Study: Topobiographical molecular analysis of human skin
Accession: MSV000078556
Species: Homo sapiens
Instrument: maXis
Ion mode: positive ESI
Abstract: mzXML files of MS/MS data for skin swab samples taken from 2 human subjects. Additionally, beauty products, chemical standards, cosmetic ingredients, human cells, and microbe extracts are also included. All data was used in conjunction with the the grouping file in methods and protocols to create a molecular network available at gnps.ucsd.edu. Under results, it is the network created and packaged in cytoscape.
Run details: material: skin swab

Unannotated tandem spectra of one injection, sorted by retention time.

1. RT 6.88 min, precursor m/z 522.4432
{"mz": [133.0841, 145.1221, 177.1121, 183.2074, 215.1277, 217.1827, 289.2358, 309.1904, 327.2003, 347.2057, 421.3552, 505.4108, 509.4057, 522.4459],
 "abundance": [19.9, 68.7, 15.4, 11.4, 9.0, 10.5, 15.4, 10.2, 88.9, 9.9, 9.0, 15.7, 100.0, 9.3]}

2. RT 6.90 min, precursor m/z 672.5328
{"mz": [117.0900, 173.1525, 175.1311, 177.1136, 231.1948, 249.2018, 283.2607, 317.6944, 362.2165, 478.0483, 655.4941, 656.5095, 669.9338, 672.5270],
 "abundance": [10.6, 49.7, 13.1, 9.4, 13.1, 9.7, 11.2, 8.8, 9.7, 9.4, 10.0, 13.7, 12.8, 100.0]}

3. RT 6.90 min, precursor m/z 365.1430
{"mz": [129.0293, 151.0979, 230.1499, 231.2098, 243.0956, 254.0173, 276.8875, 299.1801, 309.1486, 337.3120],
 "abundance": [50.9, 34.0, 43.4, 45.3, 100.0, 39.6, 37.7, 41.5, 56.6, 41.5]}

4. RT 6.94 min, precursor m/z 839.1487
{"mz": [115.1134, 117.0913, 157.1311, 173.1534, 231.1990, 233.1752, 311.2199, 371.2408, 427.3115, 601.4266, 766.4559, 801.0351, 834.9863, 839.1387],
 "abundance": [13.8, 33.0, 12.1, 33.5, 14.7, 39.8, 11.2, 13.4, 16.5, 14.3, 11.6, 12.1, 11.6, 100.0]}

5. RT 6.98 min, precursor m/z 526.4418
{"mz": [133.0852, 177.1069, 183.2091, 271.2628, 283.1752, 309.1917, 315.2924, 327.2016, 329.2144, 420.2920, 465.3701, 509.4013, 510.4061, 511.4144],
 "abundance": [30.9, 10.7, 7.9, 21.5, 7.6, 7.3, 14.7, 23.3, 8.9, 8.1, 9.7, 100.0, 34.0, 7.3]}

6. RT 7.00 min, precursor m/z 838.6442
{"mz": [115.1117, 117.0907, 173.1526, 231.1943, 232.1964, 233.1748, 233.2121, 289.2306, 292.2226, 309.2855, 685.8503, 779.4394, 835.5431, 838.6372],
 "abundance": [19.8, 20.5, 50.9, 12.7, 12.7, 18.4, 9.9, 10.6, 10.6, 10.6, 11.0, 9.2, 14.5, 100.0]}

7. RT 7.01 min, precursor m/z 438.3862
{"mz": [133.0856, 134.0914, 151.0970, 177.1116, 239.1484, 240.1505, 271.1522, 271.2634, 272.2660, 315.2888, 333.3020, 421.3517, 422.3543, 423.3569],
 "abundance": [35.3, 5.0, 7.6, 20.2, 49.8, 13.0, 8.2, 11.3, 5.0, 9.7, 6.7, 100.0, 30.3, 12.2]}

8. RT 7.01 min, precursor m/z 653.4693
{"mz": [129.0540, 177.1099, 309.2740, 311.2563, 337.1004, 365.1377, 415.7192, 441.2570, 531.3910, 570.4457, 575.4090, 576.4146, 585.8466, 653.4604],
 "abundance": [17.7, 17.0, 32.6, 19.2, 80.9, 27.0, 17.7, 18.4, 18.4, 22.7, 66.7, 20.6, 17.0, 100.0]}

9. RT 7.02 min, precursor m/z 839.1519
{"mz": [115.1111, 117.0919, 173.1528, 185.1320, 231.1969, 233.1773, 289.2294, 312.2251, 347.2797, 633.3195, 757.4116, 808.8585, 835.5663, 839.1438],
 "abundance": [13.1, 15.5, 29.8, 10.7, 14.7, 19.5, 9.5, 9.5, 9.9, 12.7, 9.9, 9.5, 13.5, 100.0]}

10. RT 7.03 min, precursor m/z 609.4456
{"mz": [133.0863, 146.0972, 178.1148, 295.2350, 337.1476, 413.2908, 526.4323, 527.4362, 531.3899, 532.3865, 600.6932, 600.9230, 601.4226, 609.4375],
 "abundance": [13.6, 7.6, 9.0, 7.6, 7.1, 6.8, 14.4, 17.7, 52.9, 7.1, 7.9, 13.6, 13.6, 100.0]}

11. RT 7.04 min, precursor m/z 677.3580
{"mz": [184.1268, 227.2035, 239.0826, 337.1054, 365.1373, 366.1402, 513.3618, 557.4019, 558.4049, 576.4122, 641.8542, 673.3808, 675.4666, 677.3544],
 "abundance": [6.6, 11.5, 8.3, 20.4, 22.1, 8.3, 7.5, 19.8, 8.3, 8.3, 6.9, 7.8, 9.2, 100.0]}

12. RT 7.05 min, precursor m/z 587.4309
{"mz": [133.0899, 177.1117, 220.1330, 265.1770, 286.2887, 347.2180, 366.0292, 399.6708, 471.3298, 578.9117, 579.2872, 579.4101, 581.3946, 587.4247],
 "abundance": [4.8, 6.7, 3.7, 4.0, 4.6, 3.8, 4.1, 4.3, 4.6, 11.0, 4.1, 11.2, 5.7, 100.0]}

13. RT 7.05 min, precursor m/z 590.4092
{"mz": [133.0866, 175.1396, 232.1305, 337.1004, 371.7877, 375.2054, 377.2144, 578.9127, 579.4037, 581.3868, 587.4193, 587.9228, 588.4249, 590.4021],
 "abundance": [23.3, 9.3, 9.7, 11.1, 10.0, 10.4, 10.0, 24.4, 21.1, 11.1, 67.0, 100.0, 41.9, 80.7]}

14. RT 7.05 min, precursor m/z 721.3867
{"mz": [136.9917, 239.0813, 243.1130, 287.1550, 335.6926, 341.2046, 360.7498, 601.4255, 602.4306, 603.4426, 619.4486, 620.4528, 621.4453, 721.3791],
 "abundance": [10.8, 10.1, 8.4, 8.4, 9.8, 8.8, 8.8, 22.0, 18.2, 11.2, 9.1, 15.5, 11.2, 100.0]}

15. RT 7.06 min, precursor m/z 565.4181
{"mz": [124.0777, 133.0863, 173.1517, 177.1099, 233.1691, 243.1781, 556.8970, 557.4014, 557.8989, 559.3738, 559.4214, 559.8777, 561.4172, 565.4140],
 "abundance": [4.4, 9.3, 4.4, 5.9, 3.9, 4.6, 21.1, 17.2, 4.1, 7.7, 5.1, 8.0, 8.1, 100.0]}

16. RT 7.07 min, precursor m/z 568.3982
{"mz": [133.0851, 177.1118, 221.1363, 461.2596, 472.2844, 556.8973, 557.4001, 557.9056, 559.3777, 559.8716, 565.4080, 565.9109, 566.4113, 568.3915],
 "abundance": [11.4, 9.1, 13.6, 9.4, 10.5, 24.1, 36.3, 15.5, 21.6, 16.3, 93.6, 73.4, 21.0, 100.0]}

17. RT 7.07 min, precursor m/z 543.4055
{"mz": [102.0658, 133.0865, 365.1322, 436.7722, 437.2780, 492.3686, 494.8384, 534.8852, 535.3858, 535.8915, 536.3840, 537.3627, 537.8746, 543.3995],
 "abundance": [5.4, 30.0, 6.9, 9.3, 9.9, 10.5, 7.9, 36.3, 38.3, 7.7, 8.5, 16.5, 6.7, 100.0]}

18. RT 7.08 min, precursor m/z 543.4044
{"mz": [131.0692, 133.0859, 177.1102, 333.1884, 492.3673, 494.8444, 495.3498, 534.8878, 535.3848, 535.8844, 537.3643, 537.8634, 538.3624, 543.3967],
 "abundance": [5.6, 10.8, 10.0, 8.5, 5.3, 8.4, 5.9, 56.9, 29.0, 6.5, 13.6, 6.1, 5.2, 100.0]}

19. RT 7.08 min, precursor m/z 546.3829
{"mz": [133.0858, 175.1331, 177.1098, 494.8397, 497.3035, 534.8834, 535.3875, 536.3823, 537.3614, 537.8544, 543.3976, 543.9003, 544.4030, 546.3770],
 "abundance": [17.9, 9.3, 14.1, 9.3, 10.4, 39.7, 41.9, 12.6, 23.7, 22.5, 70.7, 100.0, 35.6, 78.6]}

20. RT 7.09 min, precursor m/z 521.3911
{"mz": [133.0859, 391.1869, 462.3460, 470.3434, 470.8626, 473.3278, 475.3085, 512.8734, 512.9973, 513.3779, 513.8807, 515.3490, 515.8508, 521.3878],
 "abundance": [14.7, 7.5, 6.8, 12.5, 10.3, 17.1, 7.0, 41.7, 6.4, 25.7, 8.3, 6.8, 15.6, 100.0]}

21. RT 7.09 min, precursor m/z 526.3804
{"mz": [133.0845, 177.1084, 232.1282, 309.1907, 333.1830, 374.7610, 429.2794, 475.3058, 481.3143, 515.3455, 515.8554, 523.8630, 524.3610, 524.8615],
 "abundance": [13.4, 30.5, 15.6, 12.6, 14.9, 14.1, 23.0, 13.8, 14.5, 41.6, 42.7, 100.0, 73.6, 92.6]}

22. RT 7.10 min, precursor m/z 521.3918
{"mz": [133.0849, 177.1139, 210.1142, 285.2755, 417.2413, 421.2442, 472.8274, 473.3233, 512.8717, 513.3738, 513.8738, 514.3780, 515.3452, 515.8484],
 "abundance": [14.1, 16.5, 8.1, 9.8, 11.2, 8.5, 10.2, 8.0, 100.0, 88.4, 21.6, 9.3, 34.8, 17.1]}

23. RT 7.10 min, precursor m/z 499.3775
{"mz": [102.0664, 133.0854, 210.1171, 393.2449, 448.3324, 451.3114, 453.2962, 490.8577, 491.3592, 491.8606, 492.3539, 493.3323, 497.3419, 499.3710],
 "abundance": [10.5, 12.1, 6.0, 9.1, 10.3, 6.5, 8.7, 81.5, 32.4, 21.0, 8.0, 43.1, 6.9, 100.0]}

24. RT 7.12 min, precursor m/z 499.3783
{"mz": [133.0847, 221.1375, 285.2768, 384.2355, 392.7480, 395.2193, 490.8582, 491.3606, 491.8602, 492.8611, 493.3360, 493.8394, 497.3472, 499.3722],
 "abundance": [9.8, 9.1, 7.3, 9.2, 8.4, 11.5, 100.0, 57.8, 31.6, 9.0, 42.0, 21.4, 7.1, 99.3]}

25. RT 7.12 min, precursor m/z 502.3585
{"mz": [133.0863, 177.1122, 377.2206, 392.7544, 490.8560, 491.3581, 491.8643, 493.3362, 493.8368, 494.3341, 499.3731, 499.8753, 500.3725, 502.3516],
 "abundance": [18.0, 17.0, 14.1, 15.5, 61.7, 72.3, 22.1, 33.0, 28.2, 25.0, 97.6, 63.6, 34.2, 100.0]}

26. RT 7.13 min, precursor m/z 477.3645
{"mz": [117.0899, 221.1391, 232.1325, 362.2259, 370.7340, 371.2273, 373.2107, 468.8471, 469.3486, 469.8455, 470.3539, 471.3202, 471.8225, 477.3581],
 "abundance": [7.8, 8.6, 18.6, 8.6, 14.3, 9.2, 9.8, 100.0, 67.2, 19.0, 10.8, 60.2, 24.1, 96.7]}

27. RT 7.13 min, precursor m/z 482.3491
{"mz": [177.1124, 232.1264, 243.1530, 251.0724, 254.1452, 373.2116, 377.2113, 471.3198, 471.8260, 472.3256, 479.3224, 479.8353, 480.3393, 480.8371],
 "abundance": [9.4, 20.2, 10.5, 7.9, 10.1, 14.1, 11.2, 71.0, 38.7, 14.5, 7.7, 100.0, 67.0, 22.4]}

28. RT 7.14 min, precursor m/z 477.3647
{"mz": [177.1128, 221.1383, 285.2773, 362.2223, 370.7328, 373.2118, 460.3290, 468.8439, 469.3456, 469.8480, 471.3212, 471.8239, 472.3231, 477.3576],
 "abundance": [5.4, 6.1, 6.8, 12.5, 10.1, 6.1, 6.5, 100.0, 44.9, 15.5, 54.0, 26.9, 10.7, 62.9]}

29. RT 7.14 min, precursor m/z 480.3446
{"mz": [133.0860, 276.1566, 362.2281, 371.2368, 373.2121, 468.8430, 469.3441, 469.8518, 471.3220, 471.8227, 472.3257, 477.3572, 477.8579, 478.3654],
 "abundance": [16.8, 17.9, 15.7, 18.4, 24.5, 100.0, 64.7, 18.2, 70.3, 36.6, 25.3, 61.4, 55.4, 19.6]}

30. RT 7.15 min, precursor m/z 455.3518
{"mz": [133.0849, 285.2788, 340.2108, 348.7214, 351.2020, 438.3207, 438.8186, 446.8305, 447.3329, 447.8333, 448.3298, 449.3094, 449.8078, 450.3145],
 "abundance": [21.2, 13.5, 13.9, 10.1, 8.6, 13.3, 7.3, 100.0, 59.3, 21.6, 7.7, 49.7, 34.9, 10.3]}
